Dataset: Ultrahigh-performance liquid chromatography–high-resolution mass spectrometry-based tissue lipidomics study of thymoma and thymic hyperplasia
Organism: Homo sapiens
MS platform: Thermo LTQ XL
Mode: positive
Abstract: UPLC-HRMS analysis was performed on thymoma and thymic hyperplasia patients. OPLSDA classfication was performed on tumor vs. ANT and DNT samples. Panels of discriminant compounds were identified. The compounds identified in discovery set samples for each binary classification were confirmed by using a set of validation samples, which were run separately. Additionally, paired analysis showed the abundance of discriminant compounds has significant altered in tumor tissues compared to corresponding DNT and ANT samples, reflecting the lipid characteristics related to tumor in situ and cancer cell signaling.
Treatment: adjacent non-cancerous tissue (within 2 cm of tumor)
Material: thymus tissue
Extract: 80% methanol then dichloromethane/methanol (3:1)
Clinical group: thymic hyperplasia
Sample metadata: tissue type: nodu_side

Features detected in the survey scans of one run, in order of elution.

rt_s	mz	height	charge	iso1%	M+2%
503	810.375	1.1e4	3	231	-
503	809.599	6.7e3	-	-	-
503	283.451	6.6e3	-	-	-
504	832.581	3.9e4	1	48	-
504	761.667	2.8e4	-	-	-
504	202.653	2.6e4	-	-	-
504	452.482	1.9e4	1	35	-
504	429.353	1.8e4	-	-	-
504	273.494	1.6e4	-	-	-
504	338.334	1.0e4	-	-	-
504	760.639	5.9e4	-	-	-
504	810.548	5.0e4	1	45	-
504	784.639	3.5e4	1	26	-
504	810.536	3.0e4	1	76	-
504	810.698	2.1e4	-	-	-
504	810.449	1.4e4	-	-	-
504	202.904	1.2e4	-	-	-
505	810.661	3.9e4	1	56	-
505	932.620	1.6e4	1	70	-
505	744.574	1.4e4	-	-	-
505	315.444	9.6e3	-	-	-
505	805.070	9.1e3	-	-	-
505	798.626	8.3e3	-	-	-
505	799.604	7.4e3	-	-	-
505	521.510	7.1e3	-	-	-
507	783.637	6.6e4	-	-	-
507	796.621	4.6e4	-	-	-
507	810.685	1.5e4	-	-	-
507	772.547	1.4e4	-	-	-
508	761.563	4.9e4	-	-	-
508	786.575	3.8e4	-	-	-
508	787.641	1.7e4	-	-	-
508	763.529	9.2e3	-	-	-
508	721.559	7.8e3	-	-	-
509	761.652	2.2e4	-	-	-
509	761.521	1.8e4	-	-	-
509	811.673	1.4e4	-	-	-
509	704.559	8.2e3	-	-	-
510	608.524	4.9e4	1	43	-
510	797.623	2.1e4	-	-	-
510	732.557	1.2e4	1	59	-
510	662.571	1.1e4	-	-	-
510	761.399	9.0e3	-	-	-
510	811.687	8.8e3	-	-	-
510	773.551	8.2e3	-	-	-
510	716.558	7.8e3	-	-	-
511	761.633	2.9e4	-	-	-
511	339.345	1.0e4	-	-	-
511	709.515	9.5e3	-	-	-
511	767.686	8.4e3	-	-	-
511	810.704	8.4e3	-	-	-
512	430.408	5.4e4	-	-	-
513	734.550	6.4e4	-	-	-
513	735.599	2.4e4	-	-	-
513	744.574	1.7e4	-	-	-
513	700.508	1.5e4	-	-	-
513	731.587	1.3e4	-	-	-
513	800.651	1.2e4	-	-	-
513	384.357	1.1e4	-	-	-
513	734.491	1.1e4	-	-	-
513	251.144	1.0e4	-	-	-
513	125.107	8.7e3	-	-	-
513	225.149	7.5e3	-	-	-
513	768.567	7.0e3	-	-	-
513	734.656	9.4e3	-	-	-
513	384.361	8.2e3	-	-	-
513	655.469	6.5e3	-	-	-
514	734.609	3.8e4	1	50	-
514	906.605	2.4e4	1	44	-
514	720.554	2.2e4	-	-	-
514	762.527	2.0e4	-	-	-
514	819.607	1.6e4	-	-	-
514	583.576	1.2e4	-	-	-
514	734.450	9.0e3	-	-	-
514	727.567	8.6e3	-	-	-
514	223.149	8.3e3	-	-	-
514	205.075	7.8e3	-	-	-
514	560.499	6.6e3	-	-	-
515	757.556	9.9e3	-	-	-
515	764.639	6.7e3	-	-	-
515	726.570	6.4e3	-	-	-
516	734.530	2.5e4	-	-	-
516	782.605	2.1e4	1	62	-
516	200.161	2.0e4	-	-	-
516	734.669	1.0e4	-	-	-
516	836.553	9.0e3	-	-	-
516	760.778	7.9e3	-	-	-
516	332.331	7.7e3	-	-	-
516	115.123	7.4e3	-	-	-
516	797.599	6.3e3	-	-	-
517	406.329	3.1e4	-	-	-
517	818.603	2.4e4	-	-	-
517	734.513	1.9e4	-	-	-
517	700.564	1.3e4	-	-	-
517	812.587	1.3e4	-	-	-
517	726.516	9.7e3	-	-	-
517	862.630	8.8e3	-	-	-
517	731.576	6.8e3	-	-	-
518	734.662	7.9e3	-	-	-
519	582.592	5.5e4	1	33	-
519	111.091	1.4e4	-	-	-
519	700.506	1.3e4	-	-	-
519	384.338	1.0e4	-	-	-
519	760.756	9.5e3	-	-	-
519	122.096	8.1e3	-	-	-
519	802.558	7.7e3	-	-	-
520	734.631	1.8e4	1	51	-
520	760.699	1.7e4	-	-	-
520	736.596	1.1e4	-	-	-
520	810.531	1.0e4	-	-	-
520	151.035	8.6e3	-	-	-
520	103.123	8.5e3	-	-	-
521	746.570	3.3e4	1	47	-
521	761.548	2.8e4	-	-	-
521	760.449	1.3e4	-	-	-
521	746.612	1.2e4	-	-	-
521	330.337	8.2e3	-	-	-
521	826.558	7.9e3	-	-	-
522	786.648	6.2e4	-	-	-
522	810.536	1.3e4	-	-	-
522	732.630	1.1e4	-	-	-
523	788.663	1.4e4	-	-	-
523	693.526	8.6e3	-	-	-
523	761.677	6.7e3	-	-	-
523	537.546	6.2e3	-	-	-
523	812.633	2.7e4	-	-	-
523	200.165	2.4e4	-	-	-
523	789.562	1.7e4	-	-	-
523	760.502	1.7e4	-	-	-
524	786.709	5.1e4	1	51	22
524	809.584	5.1e4	-	-	-
524	786.316	1.5e4	2	142	-
524	787.430	1.5e4	-	-	-
524	786.913	1.3e4	-	-	-
524	786.250	1.1e4	-	-	-
524	786.170	7.5e3	-	-	-
525	786.333	1.7e4	2	98	-
525	429.348	1.7e4	-	-	-
525	789.170	1.6e4	-	-	-
525	806.073	1.5e4	2	89	-
525	786.904	1.3e4	-	-	-
525	760.482	1.3e4	-	-	-
525	692.522	1.3e4	-	-	-
525	718.571	1.3e4	-	-	-
525	193.360	1.2e4	-	-	-
525	793.065	1.1e4	-	-	-
525	789.264	8.7e3	-	-	-
525	786.075	7.0e3	-	-	-
526	196.653	5.0e4	2	16	-
526	824.554	4.5e4	1	36	-
526	198.296	4.1e4	-	-	-
526	787.691	3.0e4	-	-	-
526	734.551	2.8e4	-	-	-
526	810.634	2.5e4	-	-	-
526	787.727	2.2e4	1	45	-
526	797.587	2.2e4	2	76	-
526	786.227	1.9e4	-	-	-
526	786.975	1.7e4	2	85	-
526	1169.938	1.6e4	1	75	-
526	273.494	1.6e4	-	-	-
526	786.358	1.5e4	2	124	-
526	786.181	1.3e4	-	-	-
526	874.572	1.1e4	-	-	-
526	780.236	1.0e4	-	-	-
526	821.584	9.6e3	2	98	-
526	413.279	7.3e3	-	-	-
527	789.627	4.5e4	-	-	-
527	196.903	2.3e4	-	-	-
527	196.778	2.0e4	-	-	-
527	786.326	1.9e4	-	-	-
527	787.749	1.8e4	-	-	-
527	786.367	1.8e4	2	107	-
527	783.581	1.7e4	-	-	-
527	786.350	1.7e4	2	105	-
527	786.341	1.4e4	2	114	-
527	870.552	1.4e4	1	62	-
527	786.963	1.2e4	2	146	-
527	786.087	1.2e4	-	-	-
527	811.575	1.0e4	-	-	-
527	811.562	8.7e3	-	-	-
527	786.135	8.1e3	-	-	-
528	786.523	6.0e4	1	50	-
528	786.692	6.0e4	1	45	-
528	786.733	3.5e4	1	64	29
528	200.163	2.8e4	-	-	-
528	787.768	1.8e4	-	-	-
528	805.572	1.5e4	-	-	-
528	966.029	1.5e4	-	-	-
528	787.821	1.3e4	-	-	-
528	787.781	1.2e4	-	-	-
528	786.298	1.2e4	2	147	-
528	731.626	1.1e4	-	-	-
528	786.197	1.1e4	1	70	-
528	786.236	1.1e4	1	76	-
528	786.063	7.1e3	-	-	-
529	786.481	3.8e4	-	-	-
529	786.451	3.3e4	3	98	-
529	786.404	2.8e4	3	107	-
529	786.439	2.6e4	3	108	-
529	787.718	2.4e4	-	-	-
